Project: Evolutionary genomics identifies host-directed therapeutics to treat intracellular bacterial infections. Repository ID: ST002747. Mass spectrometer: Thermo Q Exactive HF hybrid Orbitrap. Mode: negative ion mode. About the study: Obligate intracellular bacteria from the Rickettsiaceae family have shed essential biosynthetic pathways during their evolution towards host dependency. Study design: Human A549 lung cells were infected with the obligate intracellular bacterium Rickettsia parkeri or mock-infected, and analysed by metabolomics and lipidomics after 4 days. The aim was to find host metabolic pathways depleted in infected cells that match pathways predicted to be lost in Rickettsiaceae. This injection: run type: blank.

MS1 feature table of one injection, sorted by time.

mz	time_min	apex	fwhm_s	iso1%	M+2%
445.2210	7.16	2.7e5	5	-	-
283.2558	7.16	2.5e5	4	-	-
450.3151	7.17	3.1e5	7	-	-
236.1052	7.17	2.7e5	7	-	-
781.5710	7.17	2.7e5	6	-	-
395.3895	7.17	2.7e5	5	-	-
819.6400	7.17	2.3e5	5	-	-
530.2435	7.17	2.3e5	5	-	-
777.5944	7.17	1.9e5	5	-	-
596.5466	7.17	1.8e5	4	-	-
634.4089	7.18	2.3e5	3	-	-
627.5519	7.18	2.2e5	10	-	-
469.4264	7.18	2.2e5	3	-	-
705.5618	7.18	2.0e5	15	-	-
759.4027	7.19	2.8e5	4	-	-
413.2916	7.19	1.9e5	2	-	-
445.3539	7.19	1.9e5	3	-	-
491.4075	7.19	1.5e5	3	-	-
242.1761	7.21	1.1e5	3	-	-
323.1864	7.21	9.7e4	1	-	-
627.5221	7.22	8.4e4	3	-	-
228.2047	7.22	8.2e4	3	-	-
626.5090	7.23	7.9e4	6	-	-
624.5778	7.23	7.2e4	4	-	-
355.1877	7.23	9.2e4	2	-	-
308.2678	7.24	9.2e4	6	-	-
869.4435	7.25	7.2e4	3	-	-
764.3992	7.25	9.4e4	5	-	-
373.2597	7.25	7.5e4	4	-	-
388.2790	7.25	7.3e4	2	-	-
440.3101	7.26	9.8e4	5	-	-
398.2913	7.26	8.9e4	5	-	-
558.3293	7.26	7.5e4	3	-	-
872.4207	7.26	7.0e4	2	-	-
821.4244	7.26	7.3e4	3	-	-
557.4916	7.27	1.0e5	5	-	-
708.5287	7.27	9.8e4	7	-	-
623.4903	7.27	8.9e4	6	-	-
839.3953	7.28	1.8e5	4	39	-
289.0871	7.28	8.4e4	2	-	-
483.3283	7.28	8.1e4	2	-	-
281.1397	7.28	6.9e4	2	-	-
301.2175	7.28	7.2e4	6	-	-
267.1968	7.30	7.0e4	4	-	-
811.3635	7.31	1.2e5	3	-	-
310.2836	7.31	7.3e4	3	-	-
410.1620	7.31	7.2e4	5	-	-
466.3028	7.32	2.3e5	9	-	-
689.5373	7.32	9.8e4	6	-	-
469.2658	7.33	2.9e5	6	-	-
459.3271	7.33	2.6e5	5	-	-
375.2756	7.33	1.4e5	9	-	-
668.6576	7.34	2.7e5	2	-	-
445.2216	7.34	2.7e5	6	-	-
654.5407	7.34	2.4e5	10	-	-
609.5584	7.34	2.1e5	2	-	-
276.9919	7.34	1.7e5	7	-	-
1018.5338	7.35	2.3e5	4	-	-
559.3478	7.35	2.3e5	11	-	-
305.0230	7.35	2.0e5	6	-	-
1032.5496	7.35	2.0e5	4	-	-
262.0209	7.35	1.9e5	7	-	-
662.5385	7.35	1.8e5	6	-	-
390.2946	7.35	1.6e5	6	-	-
455.0140	7.36	3.0e5	4	-	-
352.2131	7.36	3.0e5	7	-	-
291.0076	7.36	2.9e5	5	-	-
645.5322	7.36	2.9e5	3	-	-
530.4423	7.36	2.1e5	4	-	-
255.2252	7.36	1.9e5	4	-	-
619.4621	7.36	1.8e5	4	-	-
387.0264	7.36	1.6e5	7	-	-
331.0001	7.36	1.5e5	4	-	-
595.5430	7.36	1.5e5	5	-	-
397.2265	7.36	1.4e5	6	-	-
481.3313	7.36	3.0e5	8	-	-
587.5085	7.36	2.8e5	4	-	-
374.2733	7.36	2.0e5	5	-	-
344.9792	7.36	1.8e5	6	-	-
786.2821	7.36	1.8e5	5	-	-
763.5786	7.36	1.6e5	4	-	-
337.3114	7.36	1.5e5	7	-	-
425.2910	7.36	1.5e5	5	-	-
440.9982	7.37	2.8e5	6	-	-
788.5475	7.37	2.3e5	3	-	-
543.4423	7.37	2.3e5	3	-	-
365.2675	7.37	2.1e5	5	-	-
805.6262	7.37	1.9e5	4	-	-
455.2506	7.37	1.8e5	3	-	-
353.2003	7.38	2.9e5	6	-	-
788.2819	7.38	2.8e5	5	-	-
846.3715	7.38	2.4e5	5	-	-
337.2054	7.38	2.0e5	5	-	-
359.1530	7.38	1.4e5	2	-	-
762.4042	7.39	1.9e5	4	-	-
543.4790	7.39	1.4e5	2	-	-
789.4767	7.40	2.1e5	7	-	-
337.2365	7.40	1.2e5	4	-	-
438.2943	7.40	1.2e5	2	-	-
355.1876	7.41	1.5e5	2	-	-
425.2913	7.41	1.2e5	22	-	-
475.4068	7.41	9.2e4	4	-	-
634.5067	7.41	1.3e5	5	-	-
338.1977	7.41	7.0e4	3	-	-
623.4900	7.42	9.3e4	14	-	-
483.3275	7.42	8.3e4	5	-	-
310.2836	7.43	6.9e4	4	-	-
301.7892	7.45	1.8e5	6	-	-
839.3950	7.45	1.6e5	4	49	-
858.3648	7.45	1.6e5	4	-	-
730.4130	7.45	9.9e4	3	-	-
824.4209	7.45	8.9e4	5	-	-
434.3385	7.45	8.7e4	4	-	-
838.4358	7.46	1.6e5	4	-	-
368.3616	7.46	1.0e5	4	-	-
527.6679	7.47	8.1e4	4	-	-
776.3994	7.48	1.4e5	4	60	-
308.2676	7.49	9.4e4	5	-	-
396.1459	7.49	8.4e4	6	-	-
455.2504	7.49	8.3e4	3	-	-
663.5203	7.49	7.0e4	4	-	-
708.5283	7.50	1.8e5	9	-	-
1264.2991	7.50	1.2e5	3	104	-
223.0279	7.50	1.1e5	3	-	-
691.5505	7.50	8.1e4	2	-	-
880.3562	7.50	1.1e5	3	-	-
375.9855	7.50	8.9e4	5	-	-
834.3661	7.50	2.3e5	5	42	-
805.3506	7.50	1.4e5	5	-	-
790.4809	7.50	9.5e4	10	-	-
251.2016	7.50	9.3e4	9	-	-
706.5718	7.50	8.9e4	3	-	-
257.2393	7.50	6.9e4	5	-	-
636.5217	7.51	1.2e5	15	-	-
248.9731	7.51	7.2e4	5	-	-
256.0829	7.52	9.3e4	8	-	-
289.0872	7.52	8.2e4	11	-	-
301.7948	7.52	2.7e5	4	-	-
738.3471	7.52	8.2e4	4	-	-
795.5959	7.52	9.1e4	6	-	-
560.3495	7.52	8.4e4	3	-	-
609.5576	7.52	7.8e4	4	-	-
255.2404	7.52	7.1e4	2	-	-
410.1621	7.52	7.1e4	14	-	-
668.5558	7.53	7.2e4	9	-	-
720.0252	7.53	7.1e4	3	-	-
402.2943	7.53	1.2e5	15	-	-
271.2281	7.53	8.7e4	4	-	-
440.3103	7.53	8.0e4	14	-	-
377.2872	7.53	7.1e4	2	-	-
885.4365	7.54	2.6e5	4	-	-
689.5367	7.54	1.3e5	9	-	-
882.4633	7.54	1.1e5	4	-	-
664.5536	7.54	7.0e4	19	-	-
542.4350	7.54	1.1e5	5	-	-
328.2365	7.54	8.6e4	27	-	-
577.4154	7.54	7.9e4	2	-	-
770.6537	7.54	7.7e4	3	-	-
295.2642	7.54	6.8e4	29	-	-
753.3658	7.54	6.8e4	4	-	-
388.2789	7.55	7.5e4	4	-	-
886.4401	7.55	1.2e5	2	-	-
691.5493	7.55	8.8e4	7	-	-
869.4421	7.56	1.3e5	5	43	-
398.2914	7.56	1.0e5	14	-	-
786.4602	7.57	1.8e5	5	-	-
809.3847	7.57	1.0e5	5	-	-
826.3999	7.57	1.9e5	5	45	-
626.5095	7.57	8.9e4	12	-	-
849.4546	7.58	7.1e4	3	-	-
437.4366	7.59	1.7e5	5	-	-
634.5904	7.59	1.4e5	3	46	-
675.6671	7.59	1.2e5	5	55	-
787.4634	7.59	8.6e4	4	-	-
776.4196	7.59	8.5e4	3	-	-
812.3844	7.59	8.1e4	5	62	-
880.3708	7.59	7.5e4	5	-	-
676.6206	7.60	1.1e5	5	-	-
752.5706	7.60	1.0e5	5	-	-
779.3935	7.60	2.6e5	5	41	-
850.4106	7.60	1.4e5	5	-	-
438.4398	7.60	8.7e4	4	-	-
593.1610	7.60	7.1e4	3	-	-
510.3535	7.60	6.9e4	3	-	-
375.2754	7.61	1.2e5	32	-	-
379.2797	7.61	8.1e4	9	-	-
678.5406	7.61	7.3e4	9	-	-
709.5312	7.61	9.0e4	17	-	-
638.5091	7.61	7.7e4	6	-	-
675.6174	7.62	2.5e5	5	-	-
867.4260	7.62	7.0e4	4	-	-
561.3043	7.62	8.9e4	12	-	-
808.4261	7.62	6.9e4	5	-	-
656.5867	7.63	2.8e5	5	26	-
585.4861	7.63	1.6e5	5	31	-
751.5685	7.63	1.3e5	5	-	-
705.5773	7.63	1.2e5	4	57	-
753.3668	7.63	7.1e4	8	-	-
510.3500	7.63	7.7e4	24	-	-
361.1261	7.64	7.2e4	5	-	-
655.5518	7.64	8.2e4	4	-	-
582.5108	7.64	7.4e4	4	-	-
393.3742	7.65	8.5e4	11	-	-
558.3293	7.65	7.2e4	21	-	-
790.4149	7.65	6.8e4	5	-	-
857.4061	7.65	1.4e5	5	-	-
795.5968	7.65	7.8e4	4	-	-
757.6331	7.65	7.7e4	6	-	-
413.2911	7.66	1.5e5	37	-	-
706.5706	7.66	8.8e4	2	-	-
666.5409	7.66	7.6e4	16	-	-
841.4110	7.67	2.1e5	4	31	-
727.6222	7.67	9.5e4	5	-	-
426.9825	7.67	7.1e4	9	-	-
517.3005	7.67	6.9e4	6	-	-
858.4093	7.69	7.0e4	3	-	-
829.3749	7.69	7.1e4	4	-	-
689.5365	7.70	7.4e4	8	-	-
765.6270	7.71	8.1e4	9	-	-
843.6523	7.71	6.8e4	11	-	-
301.7945	7.73	1.1e5	2	-	-
792.4308	7.73	1.4e5	5	43	-
731.6171	7.75	8.0e4	6	-	-
925.5051	7.75	1.1e5	7	-	-
421.2994	7.77	7.9e4	26	-	-
493.3585	7.77	6.9e4	2	-	-
782.5708	7.78	7.9e4	25	-	-
475.4070	7.78	6.9e4	18	-	-
859.6930	7.79	9.7e4	4	-	-
873.7089	7.79	1.3e5	6	62	-
914.4282	7.79	8.3e4	4	-	-
805.6255	7.79	7.3e4	10	-	-
638.5093	7.79	7.3e4	20	-	-
885.4374	7.81	2.1e5	4	50	-
860.6964	7.81	8.8e4	3	-	-
869.4434	7.81	1.2e5	4	-	-
461.2915	7.81	8.7e4	3	-	-
882.4635	7.81	6.9e4	4	-	-
691.5520	7.82	8.5e4	2	-	-
390.0012	7.82	7.0e4	20	-	-
793.4089	7.82	1.8e5	5	46	-
308.2679	7.82	9.1e4	19	-	-
267.1967	7.82	7.7e4	7	-	-
517.3005	7.82	6.9e4	3	-	-
805.4542	7.83	1.4e5	4	-	-
299.2591	7.84	8.2e4	8	-	-
787.4356	7.84	7.4e4	4	-	-
828.4622	7.84	8.9e4	5	-	-
904.4127	7.84	1.2e5	4	-	-
780.4060	7.84	7.1e4	2	-	-
734.3888	7.85	1.4e5	4	-	-
886.7008	7.85	7.5e4	6	-	-
804.4510	7.86	2.9e5	4	-	-
790.4355	7.86	1.9e5	4	42	-
467.3049	7.88	8.2e4	26	-	-
662.4404	7.89	1.0e5	2	-	-
886.3959	7.90	8.0e4	3	-	-
557.4947	7.90	2.7e5	5	50	-
477.4680	7.90	1.5e5	6	37	-
841.4102	7.90	7.8e4	5	-	-
379.2798	7.92	7.9e4	7	-	-
375.9853	7.92	8.5e4	12	-	-
1338.3196	7.92	9.1e4	6	117	-
1341.3180	7.92	7.9e4	4	93	-
655.5507	7.92	7.8e4	7	-	-
801.6050	7.93	8.3e4	2	-	-
792.4301	7.94	8.0e4	5	-	-
867.4268	7.94	9.0e4	5	-	-
843.6524	7.94	6.8e4	9	-	-
234.9755	7.95	1.0e5	4	-	-
547.4410	7.96	1.0e5	4	-	-
534.4589	7.96	8.8e4	4	-	-
839.3949	7.96	8.2e4	4	-	-
771.6486	7.97	1.4e5	5	-	-
615.4590	7.97	7.9e4	4	-	-
373.2597	7.98	9.3e4	6	-	-
439.2839	7.98	6.8e4	5	-	-
307.0777	7.98	6.8e4	3	-	-
533.4559	7.98	2.4e5	4	-	-
393.3743	7.98	7.5e4	7	-	-
536.4302	7.98	7.4e4	4	-	-
497.4581	7.99	1.2e5	4	-	-
285.2708	7.99	9.7e4	2	-	-
744.6293	7.99	8.4e4	6	-	-
369.3014	7.99	7.4e4	3	-	-
445.2216	8.00	1.9e5	6	-	-
305.0233	8.00	1.3e5	8	-	-
423.2758	8.00	1.1e5	12	-	-
753.5489	8.00	1.0e5	4	-	-
640.5248	8.00	8.2e4	6	-	-
397.2265	8.00	1.5e5	6	-	-
426.9826	8.00	1.1e5	8	-	-
301.2173	8.00	1.0e5	16	-	-
516.4063	8.00	8.0e4	5	-	-
368.3615	8.00	7.6e4	6	-	-
413.0038	8.00	7.5e4	3	-	-
874.4034	8.01	2.4e5	5	42	-
393.2848	8.01	2.2e5	8	-	-
507.3760	8.01	2.0e5	10	-	-
407.1878	8.01	1.6e5	3	-	-
448.9967	8.01	1.5e5	3	-	-
778.5967	8.01	1.4e5	5	-	-
706.6352	8.01	1.2e5	3	-	-
355.1873	8.01	1.2e5	8	-	-
374.2736	8.01	1.0e5	3	-	-
819.4247	8.01	9.8e4	6	-	-
450.3152	8.02	2.3e5	8	-	-
868.4465	8.02	2.1e5	5	-	-
416.0220	8.02	2.1e5	6	-	-
1046.5647	8.02	1.7e5	6	-	-
344.9793	8.02	1.7e5	8	-	-
896.3752	8.02	1.6e5	7	-	-
423.4206	8.02	1.3e5	5	-	-
747.4304	8.02	1.3e5	4	-	-
370.2442	8.02	1.2e5	4	-	-
337.2056	8.02	1.2e5	6	-	-
709.6110	8.02	1.1e5	4	-	-
239.1288	8.02	1.0e5	8	-	-
689.5373	8.02	9.9e4	5	-	-
493.3581	8.02	9.7e4	8	-	-
586.3271	8.02	9.3e4	5	-	-
882.4623	8.03	2.5e5	3	-	-
409.2448	8.03	2.1e5	7	-	-
691.5396	8.03	1.6e5	7	-	-
615.5398	8.03	8.2e4	6	-	-
312.1721	8.03	2.7e5	7	-	-
818.4212	8.03	2.6e5	6	-	-
232.9244	8.03	2.5e5	5	-	-
816.3137	8.03	1.9e5	4	-	-
623.5741	8.03	1.5e5	6	-	-
365.2674	8.03	1.3e5	6	-	-
279.1637	8.03	1.2e5	4	-	-
824.6179	8.03	1.2e5	5	-	-
226.0903	8.03	1.2e5	9	-	-
234.9757	8.03	1.1e5	5	-	-
393.2955	8.04	2.8e5	9	-	-
353.2002	8.04	2.5e5	7	-	-
469.2660	8.04	2.2e5	5	-	-
820.6436	8.04	2.1e5	6	-	-
459.3274	8.04	2.0e5	7	-	-
795.5961	8.04	1.9e5	6	-	-
276.9917	8.04	1.6e5	5	-	-
455.0139	8.04	1.6e5	8	-	-
338.1973	8.04	1.4e5	6	-	-
242.1760	8.04	1.3e5	12	-	-
753.5489	8.04	1.2e5	3	-	-
619.4630	8.04	1.1e5	8	-	-
858.4171	8.04	1.1e5	2	-	-
405.2678	8.04	1.0e5	7	-	-
718.6135	8.04	1.0e5	5	-	-
483.3279	8.04	1.0e5	6	-	-
235.1210	8.04	9.4e4	5	-	-
720.3728	8.04	8.4e4	6	-	-
236.1051	8.05	2.4e5	7	-	-
652.5248	8.05	2.4e5	6	-	-
221.1543	8.05	2.0e5	10	-	-
368.2469	8.05	1.9e5	7	-	-
814.3151	8.05	1.6e5	5	-	-
445.3543	8.05	1.3e5	7	-	-
434.3384	8.05	1.3e5	7	-	-
666.5404	8.05	1.2e5	5	-	-
311.2957	8.05	1.2e5	7	-	-
797.7952	8.05	1.2e5	3	-	-
676.3933	8.05	1.2e5	6	-	-
777.5943	8.05	2.4e5	6	-	-
599.5244	8.05	1.3e5	7	-	-
337.2364	8.05	1.2e5	7	-	-
405.3041	8.05	1.2e5	8	-	-
377.2872	8.05	1.0e5	3	-	-
805.6237	8.05	1.0e5	3	-	-
298.1565	8.05	9.0e4	3	-	-
722.4260	8.06	1.6e5	4	-	-
667.5527	8.06	1.4e5	22	-	-
682.5706	8.07	1.0e5	2	-	-
544.4412	8.08	1.9e5	5	-	-
560.3498	8.09	6.8e4	3	-	-
886.3960	8.10	1.7e5	4	-	-
869.4424	8.10	1.8e5	4	-	-
645.5324	8.11	7.6e4	3	-	-
867.4265	8.11	8.8e4	3	-	-
379.2798	8.11	7.6e4	8	-	-
804.4303	8.12	8.4e4	3	-	-
709.5313	8.12	9.8e4	12	-	-
558.3295	8.12	9.0e4	32	-	-
866.4681	8.12	7.2e4	2	-	-
870.4452	8.13	8.8e4	3	-	-
752.3634	8.13	7.7e4	5	-	-
778.5965	8.13	8.7e4	3	-	-
447.2723	8.13	7.8e4	12	-	-
664.5533	8.13	7.5e4	4	-	-
688.5541	8.13	7.0e4	4	-	-
448.9970	8.13	6.8e4	3	-	-
675.5213	8.14	8.1e4	6	-	-
689.5368	8.15	1.2e5	5	-	-
654.5800	8.15	1.1e5	24	-	-
678.5405	8.15	7.0e4	5	-	-
913.4689	8.15	9.9e4	5	-	-
473.2420	8.15	8.1e4	6	-	-
390.0011	8.15	7.8e4	3	-	-
310.2835	8.16	8.4e4	14	-	-
